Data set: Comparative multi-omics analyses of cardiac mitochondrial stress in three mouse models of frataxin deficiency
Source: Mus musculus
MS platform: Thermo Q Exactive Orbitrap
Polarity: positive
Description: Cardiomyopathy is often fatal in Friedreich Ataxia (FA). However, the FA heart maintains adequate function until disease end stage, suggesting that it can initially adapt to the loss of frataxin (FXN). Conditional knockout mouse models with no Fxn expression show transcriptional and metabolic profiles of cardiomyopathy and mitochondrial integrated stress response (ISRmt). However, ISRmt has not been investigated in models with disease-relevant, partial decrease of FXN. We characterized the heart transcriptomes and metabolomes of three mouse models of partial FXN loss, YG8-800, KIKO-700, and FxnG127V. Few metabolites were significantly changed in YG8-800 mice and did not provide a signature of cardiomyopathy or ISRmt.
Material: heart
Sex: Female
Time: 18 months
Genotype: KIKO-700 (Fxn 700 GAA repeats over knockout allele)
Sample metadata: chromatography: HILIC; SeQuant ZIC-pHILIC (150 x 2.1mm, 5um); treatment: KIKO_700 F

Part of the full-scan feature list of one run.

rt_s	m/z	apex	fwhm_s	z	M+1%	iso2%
328	372.076	2.5e5	27	-	-	-
328	136.056	2.1e5	12	-	-	-
328	119.035	1.8e5	12	-	-	-
328	268.136	1.4e5	19	-	-	-
328	188.092	1.1e5	27	-	-	-
328	268.063	9.2e4	14	-	-	-
328	480.195	8.1e4	6	-	-	-
328	301.137	6.5e4	11	-	-	-
328	408.053	5.6e4	23	-	-	-
328	160.097	5.5e4	7	-	-	-
328	153.077	5.0e4	12	-	-	-
328	479.156	4.8e4	9	-	-	-
329	107.967	1.8e5	46	-	-	-
329	119.090	9.3e4	45	-	-	-
329	454.024	8.6e4	11	-	-	-
329	250.052	8.4e4	18	-	-	-
329	129.066	8.2e4	88	-	-	-
329	280.091	7.0e4	10	-	-	-
329	399.986	6.6e4	11	-	-	-
329	140.143	4.3e4	22	-	-	-
331	279.094	2.2e5	11	-	-	-
331	180.102	1.5e5	13	-	-	-
331	427.005	1.2e5	15	-	-	-
331	424.031	9.3e4	15	-	-	-
331	451.050	8.6e4	12	-	-	-
331	413.103	8.2e4	25	-	-	-
331	80.948	7.3e4	14	-	-	-
331	420.332	4.7e4	5	-	-	-
331	405.036	4.6e4	5	-	-	-
331	435.072	4.0e4	6	-	-	-
331	256.022	4.0e4	6	-	-	-
331	164.082	3.9e4	27	-	-	-
331	275.017	3.4e4	10	-	-	-
331	430.035	3.1e4	6	-	-	-
332	206.102	2.0e5	30	-	-	-
332	117.139	1.5e5	15	-	-	-
332	317.131	8.1e4	10	-	-	-
332	326.207	5.8e4	36	-	-	-
332	394.095	5.6e4	13	-	-	-
332	234.041	5.1e4	10	-	-	-
332	141.113	4.2e4	9	-	-	-
332	227.223	3.7e4	33	-	-	-
332	163.087	3.5e4	44	-	-	-
332	348.032	3.2e4	11	-	-	-
332	151.050	3.2e4	36	-	-	-
332	180.077	3.0e4	15	-	-	-
332	432.097	2.9e4	7	-	-	-
333	274.089	1.5e5	10	-	-	-
333	290.196	1.4e5	15	-	-	-
333	448.075	1.2e5	16	-	-	-
333	257.113	8.1e4	18	-	-	-
333	196.994	5.4e4	21	-	-	-
333	353.069	4.6e4	15	-	-	-
333	165.926	3.5e4	18	-	-	-
333	294.101	3.4e4	13	-	-	-
333	375.051	3.3e4	13	-	-	-
333	429.081	2.9e4	12	-	-	-
334	275.110	2.5e5	15	1	10	-
334	208.100	2.2e5	5	-	-	-
334	146.165	1.9e5	33	-	-	-
334	212.059	1.9e5	12	-	-	-
334	246.171	1.2e5	19	-	-	-
334	137.071	8.9e4	22	-	-	-
334	136.069	6.4e4	14	-	-	-
334	215.223	6.4e4	20	-	-	-
334	158.044	4.9e4	14	-	-	-
334	203.223	3.5e4	21	-	-	-
334	192.945	3.3e4	30	-	-	-
334	393.298	3.2e4	27	-	-	-
334	127.123	3.1e4	26	-	-	-
334	192.138	2.9e4	35	-	-	-
336	204.123	3.3e5	5	-	-	-
336	162.113	2.9e5	6	-	-	-
336	229.155	2.1e5	6	-	-	-
336	126.022	1.8e5	5	-	-	-
336	136.058	1.6e5	8	-	-	-
336	176.140	1.5e5	33	-	-	-
336	270.155	1.3e5	16	-	-	-
336	113.071	1.0e5	19	-	-	-
336	253.129	1.0e5	15	-	-	-
336	196.097	9.9e4	15	-	-	-
336	237.168	8.7e4	24	-	-	-
336	224.165	6.9e4	39	-	-	-
336	147.076	5.6e4	5	-	-	-
336	136.070	4.8e4	10	-	-	-
336	148.060	4.6e4	15	-	-	-
336	200.165	4.5e4	11	-	-	-
336	311.181	4.1e4	5	-	-	-
336	201.088	4.0e4	31	-	-	-
336	207.124	3.8e4	38	-	-	-
336	112.087	3.3e4	38	-	-	-
336	184.112	3.3e4	9	-	-	-
336	686.201	3.0e4	27	-	-	-
336	120.081	2.7e4	43	-	-	-
336	685.204	2.7e4	42	-	-	-
337	136.068	1.8e5	15	-	-	-
337	298.186	1.1e5	13	-	-	-
337	162.076	9.1e4	15	-	-	-
337	140.070	3.1e4	18	-	-	-
337	298.163	2.8e4	8	-	-	-
338	128.954	1.6e5	32	-	-	-
338	166.086	1.4e5	22	-	-	-
338	115.087	1.1e5	40	-	-	-
338	252.108	2.8e4	13	-	-	-
339	114.062	5.6e4	5	-	-	-
339	249.121	3.5e4	8	-	-	-
341	114.061	6.6e4	22	-	-	-
342	126.066	9.7e4	31	-	-	-
342	146.019	9.2e4	46	-	-	-
342	136.112	9.0e4	36	-	-	-
342	274.165	8.5e4	17	-	-	-
342	108.068	3.8e4	93	-	-	-
342	195.113	2.9e4	13	-	-	-
343	162.113	2.2e5	5	-	-	-
343	110.060	6.0e4	81	-	-	-
343	100.039	4.9e4	42	-	-	-
343	101.107	3.7e4	23	-	-	-
343	86.071	3.1e4	13	-	-	-
343	173.092	3.1e4	26	-	-	-
343	140.070	2.8e4	16	-	-	-
343	145.134	2.7e4	25	-	-	-
345	148.043	6.8e4	14	-	-	-
345	170.118	5.2e4	18	-	-	-
345	198.168	3.2e4	85	-	-	-
345	293.075	2.9e4	21	-	-	-
346	262.982	9.5e4	26	-	-	-
346	196.064	9.4e4	18	-	-	-
346	177.075	9.3e4	18	-	-	-
346	253.061	2.7e4	14	-	-	-
347	152.022	9.1e4	20	-	-	-
347	249.107	6.0e4	13	-	-	-
347	173.123	4.9e4	20	-	-	-
347	188.128	4.7e4	20	-	-	-
347	131.118	4.6e4	36	-	-	-
347	228.123	4.0e4	18	-	-	-
347	232.115	3.9e4	21	-	-	-
347	125.090	3.3e4	41	-	-	-
349	115.063	1.8e5	18	-	-	-
349	271.093	6.0e4	16	-	-	-
349	205.065	3.2e4	9	-	-	-
349	224.979	2.7e4	23	-	-	-
350	198.011	4.1e4	22	-	-	-
350	171.138	3.7e4	97	-	-	-
350	106.086	3.4e4	35	-	-	-
350	197.009	2.9e4	19	-	-	-
351	72.081	5.3e4	35	-	-	-
351	329.006	4.0e4	31	-	-	-
351	146.154	3.2e4	21	-	-	-
351	265.956	2.7e4	17	-	-	-
353	206.028	1.2e5	47	-	-	-
353	192.102	1.2e5	28	-	-	-
353	207.081	5.4e4	35	-	-	-
353	179.995	4.6e4	26	-	-	-
353	198.043	4.0e4	12	-	-	-
353	220.971	3.0e4	21	-	-	-
353	223.009	2.9e4	30	-	-	-
354	175.144	3.2e5	16	1	9	-
354	162.113	1.5e5	4	-	-	-
354	204.123	1.3e5	5	-	-	-
354	126.022	1.0e5	5	-	-	-
354	247.004	9.8e4	27	-	-	-
354	166.073	7.4e4	14	-	-	-
354	130.123	3.8e4	40	-	-	-
354	304.008	3.1e4	22	-	-	-
354	254.175	3.0e4	30	-	-	-
355	209.052	5.5e4	26	-	-	-
355	182.081	4.9e4	23	-	-	-
355	159.100	3.9e4	36	-	-	-
355	172.097	3.6e4	42	-	-	-
355	238.987	3.4e4	27	-	-	-
355	240.066	3.4e4	39	-	-	-
355	195.088	3.3e4	59	-	-	-
356	235.129	7.4e4	21	-	-	-
356	233.197	7.2e4	14	-	-	-
356	186.996	5.7e4	35	-	-	-
356	263.031	3.7e4	10	-	-	-
356	207.018	2.8e4	42	-	-	-
358	208.097	1.0e5	14	-	-	-
358	144.102	9.5e4	20	-	-	-
358	218.156	6.3e4	13	-	-	-
358	268.999	5.6e4	15	-	-	-
358	163.050	3.3e4	40	-	-	-
359	218.150	2.8e5	14	1	10	-
359	218.130	2.0e5	14	1	12	-
359	270.170	1.2e5	15	-	-	-
359	218.125	9.6e4	17	1	25	-
359	218.103	5.6e4	27	-	-	-
359	212.075	4.1e4	12	-	-	-
359	108.081	2.7e4	36	-	-	-
360	159.065	1.2e5	14	-	-	-
360	390.076	4.5e4	15	-	-	-
360	431.053	3.6e4	14	-	-	-
362	156.102	3.8e4	13	-	-	-
362	165.066	3.8e4	31	-	-	-
362	374.018	3.7e4	14	-	-	-
362	349.050	3.7e4	10	-	-	-
362	447.030	3.7e4	10	-	-	-
363	219.137	1.8e5	14	-	-	-
363	289.041	1.3e5	17	-	-	-
363	325.017	1.1e5	15	-	-	-
